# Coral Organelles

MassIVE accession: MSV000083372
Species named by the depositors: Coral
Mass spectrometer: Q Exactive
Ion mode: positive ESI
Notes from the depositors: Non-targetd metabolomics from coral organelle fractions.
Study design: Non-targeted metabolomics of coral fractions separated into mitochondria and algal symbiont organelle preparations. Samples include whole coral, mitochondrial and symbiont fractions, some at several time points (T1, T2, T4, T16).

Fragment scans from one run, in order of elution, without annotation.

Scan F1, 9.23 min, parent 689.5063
++++ over 70%:
689.5094
+++ 30 to 70%:
435.2809
++ 10 to 30%:
602.4747; 190.9001
+ up to 10%:
672.5088; 603.4714; 436.2908; 584.4656; 556.4644; 417.2700; 131.0865; 109.1023; 421.2700; 437.3021

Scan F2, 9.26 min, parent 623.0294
++++ over 70%:
540.0051; 623.0284
+++ 30 to 70%:
477.9855; 558.0120
++ 10 to 30%:
475.9937; 393.9691; 413.9746; 455.9847; 415.9685; 351.9586; 331.9518; 541.0052
+ up to 10%:
457.9785; 289.9392

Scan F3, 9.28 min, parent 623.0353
++++ over 70%:
539.9985
+++ 30 to 70%:
477.9826; 558.0083
++ 10 to 30%:
475.9864; 393.9649; 455.9824; 413.9710; 415.9659; 331.9489; 541.0009; 289.9394; 351.9543
+ up to 10%:
291.9362; 457.9786

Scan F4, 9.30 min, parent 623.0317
++++ over 70%:
540.0105; 623.0358
+++ 30 to 70%:
477.9937; 558.0222
++ 10 to 30%:
475.9967; 393.9730; 455.9885; 331.9558; 541.0175; 413.9805; 415.9722
+ up to 10%:
351.9634; 395.9670; 269.9370

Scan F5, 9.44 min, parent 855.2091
++++ over 70%:
855.2086
+++ 30 to 70%:
355.0677
++ 10 to 30%:
356.0685; 357.0692; 299.0599; 223.0623; 285.0038; 300.0562; 359.0246; 301.0600; 371.1015
+ up to 10%:
361.0279; 372.0991; 360.0274

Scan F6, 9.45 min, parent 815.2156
++++ over 70%:
299.0598; 355.0683; 239.0934
+++ 30 to 70%:
285.0090; 359.0250; 167.0569; 356.0630
++ 10 to 30%:
225.0441; 357.0640; 240.0965; 300.0583; 415.0374; 267.0000; 360.0310

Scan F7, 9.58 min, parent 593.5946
++++ over 70%:
310.3074
++ 10 to 30%:
311.3110; 309.3226; 327.3343
+ up to 10%:
306.1951; 591.4680; 338.3367; 311.2352

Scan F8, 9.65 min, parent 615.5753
++++ over 70%:
615.5760
+ up to 10%:
540.0081; 559.1271; 326.7727; 203.1548; 350.9967; 445.3392; 515.0038; 229.0926; 451.0084; 299.0731; 176.0652

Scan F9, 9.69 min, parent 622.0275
++++ over 70%:
622.0297
++ 10 to 30%:
540.0057
+ up to 10%:
477.9913; 393.9704; 475.9934; 558.0164; 413.9754; 455.9880; 415.9725; 331.9495; 351.9575; 329.9563; 541.0052; 289.9442

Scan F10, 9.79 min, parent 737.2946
++++ over 70%:
569.3828
+++ 30 to 70%:
570.3848
++ 10 to 30%:
457.2599; 571.3973
+ up to 10%:
345.1315; 458.2479; 378.9535; 151.1009; 163.1134; 403.0011; 285.0268; 168.9164; 335.2237; 590.1002

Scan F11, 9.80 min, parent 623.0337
++++ over 70%:
540.0068
+++ 30 to 70%:
623.0328; 477.9857; 475.9909; 558.0186
++ 10 to 30%:
393.9668; 455.9868; 541.0099; 413.9726; 415.9744; 289.9421; 351.9616; 353.9568; 331.9516

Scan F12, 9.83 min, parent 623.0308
++++ over 70%:
540.0065; 623.0326
+++ 30 to 70%:
477.9883; 558.0173
++ 10 to 30%:
393.9715; 455.9901; 413.9718; 475.9966; 331.9516; 415.9675
+ up to 10%:
541.0059; 478.9737; 351.9552; 289.9409

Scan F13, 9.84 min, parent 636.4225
++++ over 70%:
636.4263
++ 10 to 30%:
310.3082; 309.3208; 352.2455
+ up to 10%:
438.2349; 327.3288; 438.2027; 334.2332; 173.1158; 169.0455; 190.8970; 396.2166; 356.9643; 495.2608

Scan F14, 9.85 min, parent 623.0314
++++ over 70%:
540.0062; 623.0319
+++ 30 to 70%:
558.0149; 477.9881
++ 10 to 30%:
455.9836; 393.9713; 475.9880; 415.9727; 413.9720; 331.9516; 351.9576; 541.0089
+ up to 10%:
457.9796; 289.9381

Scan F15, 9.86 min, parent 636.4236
++++ over 70%:
636.4225
++ 10 to 30%:
396.2255; 334.2386; 107.9709
+ up to 10%:
310.3036; 497.0089; 438.2311; 123.0349; 354.2354; 633.5095; 221.1096; 258.9091; 310.2394; 338.2467

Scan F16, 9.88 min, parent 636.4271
++++ over 70%:
636.4271
++ 10 to 30%:
310.3093; 334.2477
+ up to 10%:
352.2482; 420.2130; 249.1453; 273.1221; 341.1530; 210.0770; 338.2380; 447.0988; 438.2318; 225.0486; 277.0954

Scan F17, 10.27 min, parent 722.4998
++++ over 70%:
685.4363
+++ 30 to 70%:
495.2629
++ 10 to 30%:
607.3886; 551.3301; 552.3350; 496.2635
+ up to 10%:
439.2032; 686.4344; 663.4499; 608.3985; 553.3289; 664.4563; 685.3467; 440.2007

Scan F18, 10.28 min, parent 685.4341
++++ over 70%:
685.4341

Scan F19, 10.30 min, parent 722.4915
++++ over 70%:
685.4362
++ 10 to 30%:
551.3315; 495.2665; 607.3832; 496.2628
+ up to 10%:
552.3425; 663.4510; 664.4541; 686.4400; 608.4393; 439.1917; 685.3059; 608.4054; 663.4999

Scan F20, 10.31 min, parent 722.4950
++++ over 70%:
685.4318
++ 10 to 30%:
607.3856; 551.3292; 495.2635; 158.9677; 148.9380
+ up to 10%:
686.4174; 318.9200; 218.9298; 663.4526; 664.4472; 335.1882; 439.1965; 440.2153

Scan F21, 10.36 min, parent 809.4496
++++ over 70%:
809.4493
++ 10 to 30%:
553.2027; 583.2621; 685.4462; 535.4371; 301.2043
+ up to 10%:
183.0959; 137.0529; 399.3103; 365.1754; 314.9878; 555.1915; 158.9615; 175.0371

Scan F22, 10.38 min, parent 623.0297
++++ over 70%:
540.0021; 623.0306
++ 10 to 30%:
475.9949; 477.9834; 558.0151; 455.9734; 413.9669; 541.0063; 393.9736; 285.9441; 415.9667; 457.9853; 395.9745; 371.9704

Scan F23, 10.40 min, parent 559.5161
++++ over 70%:
559.5137
+ up to 10%:
303.0183; 268.9811; 124.0879; 162.0499; 226.9457; 121.1076; 123.0730; 295.1614; 158.9639; 132.9853; 395.1637; 394.2374; 320.8525

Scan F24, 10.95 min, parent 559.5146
++++ over 70%:
559.5140
++ 10 to 30%:
226.9536
+ up to 10%:
216.9188; 207.1004; 158.9678; 201.0535; 184.8932; 323.1564; 300.1352; 203.0615; 438.1952; 173.0280; 242.1160; 309.1313

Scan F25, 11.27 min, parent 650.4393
++++ over 70%:
650.4388
++ 10 to 30%:
648.4225; 396.2122; 158.9533; 176.0685
+ up to 10%:
438.2239; 104.9945; 447.2070; 245.0730; 204.0584; 322.9834; 226.9415; 204.0231; 265.9501

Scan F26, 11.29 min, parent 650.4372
++++ over 70%:
650.4439
++ 10 to 30%:
158.9653; 648.4216; 648.3454; 226.9591; 438.2253
+ up to 10%:
391.1292; 287.0957; 202.0133; 508.0339; 135.0801; 154.9703; 396.2175; 184.9859

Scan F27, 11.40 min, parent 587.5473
++++ over 70%:
587.5473
+ up to 10%:
315.1899; 148.9821; 221.9868; 226.9572; 253.0852; 176.0700; 179.1021; 384.0600; 322.9260; 283.0879; 156.9878; 200.0313; 311.0406

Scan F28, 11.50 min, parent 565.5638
++++ over 70%:
282.2774; 310.3089
++ 10 to 30%:
311.3130; 299.3013; 283.2790; 281.2948; 226.9517; 158.9644; 309.3254; 327.3434
+ up to 10%:
328.3374; 266.1153; 379.1289; 123.0379

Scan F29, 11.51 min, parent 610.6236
++++ over 70%:
310.3091; 282.2788
++ 10 to 30%:
283.2794; 299.3016; 327.3338; 311.3070; 309.3241; 281.2935; 565.5641
+ up to 10%:
328.3423; 300.3077; 566.5520; 284.2854; 347.0773

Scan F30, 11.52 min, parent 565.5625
++++ over 70%:
282.2772; 310.3066
++ 10 to 30%:
283.2784; 311.3119; 327.3305; 299.3011; 281.2902; 226.9523
+ up to 10%:
309.3237; 281.2594; 158.9640; 563.3905; 133.9811; 330.8490

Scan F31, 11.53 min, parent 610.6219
++++ over 70%:
310.3091; 282.2771
+++ 30 to 70%:
299.3028
++ 10 to 30%:
283.2820; 309.3250; 327.3354; 281.2928; 300.3028; 311.3041
+ up to 10%:
566.5721; 328.3350; 565.5719; 312.3117; 226.9588

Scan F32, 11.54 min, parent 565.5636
++++ over 70%:
282.2781; 310.3082
++ 10 to 30%:
327.3314; 283.2796; 311.3137; 299.3019; 309.3285
+ up to 10%:
226.9529; 281.2889; 328.3381; 312.3091; 565.5627; 300.3044; 158.9632

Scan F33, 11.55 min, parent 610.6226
++++ over 70%:
282.2773; 310.3072
+++ 30 to 70%:
299.3053; 327.3349
++ 10 to 30%:
283.2780; 309.3226; 281.2892; 328.3435; 565.5541
+ up to 10%:
311.3153; 300.3109; 566.5765; 284.2913; 312.3084

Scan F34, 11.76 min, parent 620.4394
++++ over 70%:
540.0070; 475.9962
+++ 30 to 70%:
226.9498; 393.9684; 184.9803; 270.0046; 459.3639; 305.9962; 541.0040; 239.0269; 370.9644; 455.9913; 269.9308; 478.0023

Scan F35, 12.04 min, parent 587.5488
++++ over 70%:
587.5460
+ up to 10%:
184.9772; 222.1159; 319.1149; 124.0447; 176.0439; 315.1908; 132.9920; 156.9846; 338.9697; 449.1966; 334.2329; 285.0872; 585.0335

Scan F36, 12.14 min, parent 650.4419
++++ over 70%:
650.4393
++ 10 to 30%:
648.4199; 438.2261; 396.2050
+ up to 10%:
334.2367; 408.2168; 379.1844; 156.9946; 309.0329; 219.0190; 184.9028; 396.1334; 414.0758; 216.9216

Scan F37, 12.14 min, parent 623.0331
++++ over 70%:
623.0323; 540.0074
+++ 30 to 70%:
477.9938
++ 10 to 30%:
558.0231; 475.9993; 415.9659; 393.9676; 541.0039; 352.9474; 539.9631; 413.9761; 559.0152; 455.9817; 457.9961

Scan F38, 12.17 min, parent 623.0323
++++ over 70%:
540.0039; 623.0273
+++ 30 to 70%:
477.9854; 558.0162; 475.9860
++ 10 to 30%:
331.9570; 455.9817; 415.9713; 393.9742; 413.9678; 351.9606; 541.0203; 289.9463; 457.9855

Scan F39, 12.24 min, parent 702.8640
++++ over 70%:
226.9503
++ 10 to 30%:
158.9643; 362.9267
+ up to 10%:
430.9153; 200.9521; 294.9412; 227.9546; 636.4156

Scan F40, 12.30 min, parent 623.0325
++++ over 70%:
623.0316; 540.0063
+++ 30 to 70%:
477.9882; 558.0174
++ 10 to 30%:
393.9689; 475.9930; 455.9843; 413.9793; 415.9718; 331.9520; 541.0044; 289.9413; 351.9594
+ up to 10%:
329.9544

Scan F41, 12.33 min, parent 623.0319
++++ over 70%:
540.0048; 623.0319
+++ 30 to 70%:
477.9888; 558.0192
++ 10 to 30%:
475.9885; 393.9674; 455.9864; 415.9691; 413.9817; 541.0056
+ up to 10%:
331.9510; 289.9413; 311.9440; 274.9329

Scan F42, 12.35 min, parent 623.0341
++++ over 70%:
540.0058; 623.0314
+++ 30 to 70%:
477.9874; 558.0152
++ 10 to 30%:
393.9691; 475.9906; 455.9862; 413.9772; 415.9713; 541.0084; 331.9516; 351.9594
+ up to 10%:
478.9921; 457.9835

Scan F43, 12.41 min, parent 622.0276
++++ over 70%:
622.0296
++ 10 to 30%:
540.0058
+ up to 10%:
477.9899; 558.0148; 393.9704; 475.9926; 455.9876; 413.9737; 415.9719; 541.0097; 331.9534; 289.9408; 351.9591; 125.9917

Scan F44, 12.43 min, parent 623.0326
++++ over 70%:
540.0054
+++ 30 to 70%:
623.0316; 477.9885; 558.0168
++ 10 to 30%:
475.9937; 455.9857; 393.9692; 415.9714; 413.9749; 331.9537; 541.0048
+ up to 10%:
351.9594; 287.9465; 289.9411

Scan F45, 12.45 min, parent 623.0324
++++ over 70%:
540.0010; 623.0236
+++ 30 to 70%:
477.9843; 558.0119
++ 10 to 30%:
475.9908; 393.9685; 455.9838; 413.9741; 331.9498; 415.9684; 541.0034
+ up to 10%:
289.9425; 351.9584; 373.9611

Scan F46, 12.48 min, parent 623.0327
++++ over 70%:
540.0046; 623.0312
+++ 30 to 70%:
477.9895; 558.0177
++ 10 to 30%:
475.9921; 393.9682; 455.9864; 413.9755; 415.9704; 331.9525; 541.0079; 351.9602
+ up to 10%:
289.9433; 457.9848

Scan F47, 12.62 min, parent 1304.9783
++++ over 70%:
701.9626
+++ 30 to 70%:
703.9651
++ 10 to 30%:
1304.9800; 683.9476; 702.9635
+ up to 10%:
711.9603; 724.9818; 685.9532; 713.9594; 704.9592; 684.9448; 622.0452; 726.9819; 686.9531

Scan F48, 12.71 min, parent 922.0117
++++ over 70%:
922.0165
++ 10 to 30%:
301.1447
+ up to 10%:
282.8851; 622.0201; 721.9410; 627.8495; 264.8784; 259.8904; 780.9922; 706.9994; 909.0643; 266.9089; 295.9000; 910.6868

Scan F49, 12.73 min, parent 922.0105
++++ over 70%:
922.0127
++ 10 to 30%:
622.0350
+ up to 10%:
282.8830; 677.9737; 301.1375; 230.8895; 725.6669; 892.9652; 159.9703; 179.9751; 623.0392; 739.9673; 293.9664; 919.5162

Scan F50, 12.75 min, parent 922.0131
++++ over 70%:
922.0075
++ 10 to 30%:
282.8786
+ up to 10%:
301.1412; 622.0262; 295.9201; 288.8823; 789.9800; 705.9952; 721.9364; 644.0169; 158.9529; 738.4209; 178.9764; 280.8919

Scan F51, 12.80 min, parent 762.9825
++++ over 70%:
677.9686
+++ 30 to 70%:
695.9774; 602.0226; 721.9513; 739.9661; 540.0139
++ 10 to 30%:
603.0316; 622.0265; 697.0068; 676.9660
+ up to 10%:
675.9614; 693.9855; 691.9530; 629.9435

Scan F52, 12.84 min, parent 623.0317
++++ over 70%:
540.0059; 623.0348
+++ 30 to 70%:
477.9892; 558.0177
++ 10 to 30%:
393.9725; 455.9861; 475.9934; 413.9789; 415.9709; 331.9543; 541.0070
+ up to 10%:
351.9593; 457.9846; 289.9421

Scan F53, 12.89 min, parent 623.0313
++++ over 70%:
540.0055; 623.0326
+++ 30 to 70%:
477.9893; 558.0153
++ 10 to 30%:
393.9698; 475.9910; 455.9868; 413.9757; 331.9532; 415.9721; 541.0078
+ up to 10%:
351.9601; 457.9838; 289.9419

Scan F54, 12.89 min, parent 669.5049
++++ over 70%:
622.0255
++ 10 to 30%:
623.0292; 540.0091; 602.0179
+ up to 10%:
624.0260; 455.9901; 393.9625; 331.9544; 283.9016; 558.0243; 125.9868; 475.9833; 478.0036; 321.0128

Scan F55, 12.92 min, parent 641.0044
++++ over 70%:
602.0239
++ 10 to 30%:
520.7217; 622.0386; 208.9893; 564.8412; 334.6705; 640.9949; 451.9893; 550.0198; 602.9687; 447.2047; 232.9841

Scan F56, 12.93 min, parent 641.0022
++++ over 70%:
602.0193
++ 10 to 30%:
622.0222; 266.9071; 603.0250
+ up to 10%:
521.1346; 518.0000; 582.0016; 540.0224; 487.7658

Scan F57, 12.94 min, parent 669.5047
++++ over 70%:
622.0297
++ 10 to 30%:
602.0201; 623.0326
+ up to 10%:
540.0016; 624.0279

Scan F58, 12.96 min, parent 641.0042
++++ over 70%:
602.0225
++ 10 to 30%:
622.0295; 510.3259; 593.7305; 584.6306; 384.7770
+ up to 10%:
547.5811; 330.9416; 450.6678; 278.8966

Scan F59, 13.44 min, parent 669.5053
++++ over 70%:
622.0255
++ 10 to 30%:
623.0245; 540.0031
+ up to 10%:
602.0061; 621.8895; 624.0338; 642.0117; 393.9684; 322.9864; 580.6726; 583.0389; 617.9838; 598.6841; 340.9831

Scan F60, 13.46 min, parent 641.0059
++++ over 70%:
602.0265
++ 10 to 30%:
641.0134; 582.0270; 603.0356; 540.0022; 455.9822
+ up to 10%:
518.0122; 542.0009; 330.9464; 602.9690; 562.0104; 637.9891; 291.9309; 538.0225

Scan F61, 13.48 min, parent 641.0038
++++ over 70%:
602.0288
++ 10 to 30%:
603.0295; 641.0052; 540.0029
+ up to 10%:
496.2077; 537.8182; 329.9490; 454.0082; 578.7077; 622.0090; 495.0319; 475.9621

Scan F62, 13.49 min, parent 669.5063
++++ over 70%:
622.0233
++ 10 to 30%:
623.0287; 602.0212; 621.9278
+ up to 10%:
601.9934; 539.9949; 414.9445; 393.9734; 212.0584; 572.6517; 623.9984; 455.9727; 216.0146; 613.9106

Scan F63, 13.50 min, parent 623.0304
++++ over 70%:
540.0043; 623.0312
+++ 30 to 70%:
477.9883; 558.0167
++ 10 to 30%:
475.9907; 393.9694; 455.9859; 413.9749; 415.9711; 541.0065; 331.9515; 351.9594
+ up to 10%:
457.9807; 289.9412

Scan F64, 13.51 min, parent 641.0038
++++ over 70%:
602.0195
++ 10 to 30%:
603.0295; 641.0082
+ up to 10%:
637.9868; 602.9834; 350.9517; 602.9293; 604.0292; 456.0026; 601.9476; 455.7549; 534.7336; 539.9990; 378.9633

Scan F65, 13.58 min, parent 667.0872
++++ over 70%:
622.0293
++ 10 to 30%:
623.0342; 540.0021
+ up to 10%:
602.0212; 455.9856; 558.0202; 623.9999; 571.9402; 478.0065; 454.9830; 295.9616

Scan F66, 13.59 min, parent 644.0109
++++ over 70%:
602.0165
+++ 30 to 70%:
644.0152
++ 10 to 30%:
582.0203; 603.0135; 517.9922; 617.9751
+ up to 10%:
542.0112; 455.9821; 639.9782; 637.9800; 457.9884; 290.9275; 562.0101; 601.9291

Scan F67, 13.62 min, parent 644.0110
++++ over 70%:
602.0180
+++ 30 to 70%:
644.0099
++ 10 to 30%:
518.0100; 603.0294; 639.9731; 455.9934
+ up to 10%:
541.9932; 244.9210; 101.9866; 500.0049; 540.0035; 168.9699; 562.0149; 619.9653

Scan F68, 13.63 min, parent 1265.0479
++++ over 70%:
644.0108
++ 10 to 30%:
645.0164; 622.0287
+ up to 10%:
646.0272; 604.0415; 643.9024; 211.0732

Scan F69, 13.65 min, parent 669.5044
++++ over 70%:
622.0263
++ 10 to 30%:
623.0279; 602.0186; 540.0050
+ up to 10%:
477.9945; 624.0358; 393.9738; 601.9015; 289.9432; 657.9509; 560.6710; 541.0135; 475.9867; 499.9854

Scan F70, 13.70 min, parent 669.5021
++++ over 70%:
622.0294
++ 10 to 30%:
623.0374; 602.0352
+ up to 10%:
292.9181; 415.9675; 477.9860; 540.0088; 540.9902; 621.9121; 314.8626; 520.0042; 624.0343; 435.9777; 542.0181

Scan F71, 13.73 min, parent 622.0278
++++ over 70%:
622.0298
++ 10 to 30%:
540.0062
+ up to 10%:
477.9887; 558.0175; 393.9703; 455.9867; 475.9941; 415.9717; 413.9779; 331.9529; 541.0092; 351.9607; 457.9836; 289.9454

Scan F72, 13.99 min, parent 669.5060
++++ over 70%:
622.0316
++ 10 to 30%:
623.0327; 602.0006; 540.0184
+ up to 10%:
603.0405; 539.9831; 624.0453; 478.7198; 415.9753; 289.9359; 300.8660; 455.9805; 542.0056; 290.9848

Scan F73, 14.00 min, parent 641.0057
++++ over 70%:
602.0226
++ 10 to 30%:
603.0298; 641.0074
+ up to 10%:
353.9730; 637.9835; 601.8517; 582.0300; 601.9446; 540.0081; 622.0405; 631.4889; 542.0294; 604.0305; 385.2010

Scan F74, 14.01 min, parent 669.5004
++++ over 70%:
622.0336
+++ 30 to 70%:
623.0375
++ 10 to 30%:
602.0262; 477.9835; 539.9999
+ up to 10%:
603.0311; 624.0352; 558.0283; 457.0170; 475.9902; 330.8545; 125.9908; 311.9356; 582.0074
